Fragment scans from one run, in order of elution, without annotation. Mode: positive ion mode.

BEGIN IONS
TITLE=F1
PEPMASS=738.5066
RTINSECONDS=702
103.0766 20
117.0909 39
143.1066 21
157.1026 19
161.1171 21
175.1333 38
389.2528 23
431.2831 20
433.2767 36
447.2919 20
491.3193 42
503.3203 20
505.3332 44
507.3391 20
535.3436 23
549.3614 44
563.3767 49
593.3838 27
607.4060 42
621.4210 43
637.4123 20
651.4318 36
665.4426 50
666.4490 21
679.4599 26
723.4882 38
725.4919 20
733.2616 19
733.9892 28
734.2512 33
734.5046 26
734.9943 23
735.9907 28
736.4952 29
737.0048 20
738.5060 100
END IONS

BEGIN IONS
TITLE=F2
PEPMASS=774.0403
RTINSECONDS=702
117.0909 55
147.1020 46
173.1206 52
186.1227 46
208.1389 40
331.2110 45
389.2518 52
410.2554 44
447.2932 61
453.2923 43
491.3203 40
505.3394 41
526.3438 44
535.3434 51
549.3569 85
562.3657 40
562.8683 42
563.3762 73
593.3884 44
607.4027 80
608.4112 43
621.4205 78
651.4309 58
665.4415 64
679.4552 75
680.4583 60
695.4557 45
709.4684 49
723.4898 69
728.7387 61
753.4980 44
754.5052 60
769.7781 45
770.0450 44
772.5186 72
774.0422 100
END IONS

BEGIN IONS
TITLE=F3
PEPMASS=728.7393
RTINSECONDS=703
115.0759 7
117.0917 6
157.1206 5
175.1335 5
186.1232 6
233.1752 6
331.2086 6
389.2516 7
431.2758 6
433.2794 7
447.2918 16
489.3177 5
491.3180 8
505.3345 15
511.3317 5
549.3633 12
563.3785 13
569.3771 5
607.4033 11
608.4015 6
620.9085 5
621.4214 13
622.4188 8
651.4324 6
665.4457 12
679.4600 8
709.4742 8
714.4801 5
721.9973 5
723.2422 9
723.4875 15
724.9838 5
725.2374 5
725.4922 13
725.7383 5
728.7408 100
END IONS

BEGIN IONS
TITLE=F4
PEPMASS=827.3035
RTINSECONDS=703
117.0916 13
143.1071 9
175.1333 10
233.1753 10
395.2489 10
433.2808 9
447.2935 8
491.3213 8
504.3279 8
519.3353 9
535.3417 11
548.3472 8
549.3612 13
577.3716 9
584.3849 9
593.3864 12
607.4034 11
651.4290 15
665.4417 10
666.4523 8
695.4526 9
709.4718 8
767.5154 10
790.7754 10
791.2883 9
811.5348 10
812.5374 10
812.7867 12
823.5637 10
823.7934 12
824.0489 10
824.5607 10
824.8254 10
825.0826 21
825.5640 24
827.3063 100
END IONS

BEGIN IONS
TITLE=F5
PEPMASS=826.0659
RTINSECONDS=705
161.1149 32
173.1152 20
175.1332 42
219.1559 23
389.2533 39
424.2739 22
433.2787 22
445.2772 21
491.3204 33
505.3303 27
526.3411 26
548.3542 22
549.3623 33
584.3801 23
591.3903 24
593.3894 22
607.4007 30
619.3919 26
621.4157 24
651.4324 31
652.4345 22
655.4435 20
665.4433 35
709.4748 29
723.4891 20
767.5113 45
781.5272 23
784.5289 24
811.5375 22
812.5450 25
822.3216 37
822.5693 43
823.8016 27
824.0500 34
824.3016 27
826.0645 100
END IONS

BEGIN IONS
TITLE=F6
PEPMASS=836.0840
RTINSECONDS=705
117.0921 99
129.0905 87
150.0980 62
161.1158 81
173.1168 58
175.1348 96
179.1156 73
208.1382 63
219.1589 91
388.2466 60
433.2799 75
461.2933 64
505.3301 79
519.3242 66
549.3624 67
555.3682 57
563.3791 78
577.3691 83
593.3898 67
594.3895 57
608.4039 75
621.4152 66
651.4268 92
665.4478 60
710.4731 60
753.4958 70
791.0330 100
802.0379 76
802.2827 62
811.5363 70
825.5562 72
826.5644 63
831.8371 64
832.0730 63
833.0704 88
836.0807 78
END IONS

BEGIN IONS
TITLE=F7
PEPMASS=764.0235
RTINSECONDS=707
115.0762 22
117.0903 14
161.1193 12
175.1331 14
375.2363 11
433.2758 16
447.2931 15
453.2927 12
491.3194 27
504.3245 13
505.3343 26
511.3329 14
535.3448 14
549.3606 38
562.3688 12
563.3749 28
569.8710 11
593.3848 15
598.9002 12
607.4042 29
608.4056 16
619.3972 12
621.4142 17
651.4249 20
665.4430 36
666.4440 14
679.4584 17
709.4713 20
723.4858 35
758.5215 12
759.7615 20
760.0192 15
760.2680 13
761.7541 18
762.0065 11
764.0271 100
END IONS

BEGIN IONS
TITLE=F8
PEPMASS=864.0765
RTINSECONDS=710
103.0777 11
115.0764 11
117.0918 12
157.1188 9
161.1159 15
172.1091 10
173.1169 15
233.1743 13
389.2515 9
419.2519 10
433.2775 12
491.3243 11
505.3349 19
519.3336 10
562.3766 9
562.8843 10
563.3818 9
577.3701 17
593.3892 14
607.4059 13
620.4150 10
665.4454 20
679.4631 11
709.4683 9
753.4952 12
767.5084 10
781.5237 9
827.5567 13
827.8145 11
855.5657 12
860.5957 13
861.3443 14
861.9252 47
862.2520 20
862.3428 26
864.0826 100
END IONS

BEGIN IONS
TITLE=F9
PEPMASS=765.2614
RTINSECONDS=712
117.0913 8
389.2509 5
433.2785 4
447.2920 7
453.2897 4
482.3130 4
491.3216 6
505.3321 10
540.3497 4
549.3612 11
563.3771 8
584.3786 4
591.3891 5
593.3835 5
607.4034 14
608.4035 5
621.4183 7
651.4288 7
652.4313 5
665.4442 12
666.4478 4
679.4562 7
695.4574 4
709.4676 7
723.4837 11
724.4897 4
758.5258 5
759.5162 5
759.7693 7
760.0205 4
760.2626 4
762.0063 4
762.2539 4
762.5251 6
762.7806 10
765.2637 100
END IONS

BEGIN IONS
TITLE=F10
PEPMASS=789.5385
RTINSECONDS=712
175.1318 18
186.1246 19
219.1593 22
375.2350 16
447.2878 28
475.3015 21
477.3055 14
491.3211 22
492.3236 15
504.3231 20
505.3330 25
533.3439 15
535.3434 15
549.3591 24
563.3754 20
593.3859 25
607.4012 27
608.4029 15
651.4272 24
665.4449 27
706.4636 15
709.4653 33
710.4742 16
723.4780 27
724.4890 15
767.5114 21
776.2699 16
781.5233 14
785.0338 19
785.2792 18
785.5309 22
787.0245 15
787.2741 30
787.5241 19
787.7768 14
789.5405 100
END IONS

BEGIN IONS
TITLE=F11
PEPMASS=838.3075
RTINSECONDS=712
117.0911 28
147.1044 12
150.0987 16
175.1357 15
179.1181 24
219.1573 15
375.2348 12
433.2771 17
505.3325 23
535.3456 16
549.3557 18
563.3721 13
584.3759 13
593.3815 12
607.4071 13
619.3986 12
627.4142 12
637.4148 15
651.4288 13
657.4362 13
665.4428 18
679.4514 12
695.4510 16
696.4554 11
709.4700 16
723.4843 21
753.4973 17
801.5307 16
802.2844 13
824.2880 14
832.8101 12
834.5701 12
835.5785 15
835.8298 26
836.0782 28
838.3096 100
END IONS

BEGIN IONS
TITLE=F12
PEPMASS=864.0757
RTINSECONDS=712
115.0772 25
161.1173 16
175.1328 14
179.1144 12
345.2344 10
389.2532 16
417.2472 12
491.3214 12
535.3489 18
549.3533 16
562.8690 11
563.3695 10
593.3882 17
599.8862 11
607.4049 24
621.4136 15
637.4115 12
651.4301 13
679.4481 11
709.4671 14
710.4633 11
753.4980 17
797.5262 11
811.5421 15
825.5602 12
827.0515 13
827.2914 14
827.5487 11
845.5599 13
857.8401 14
861.6014 28
861.8549 19
861.9191 22
862.2488 26
862.3344 20
864.0758 100
END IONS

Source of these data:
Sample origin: Cyanobacteria
Instrument: maXis
Data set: Cyanobacteria Plate 32 33 34
Tags: cyanobacterial extracts
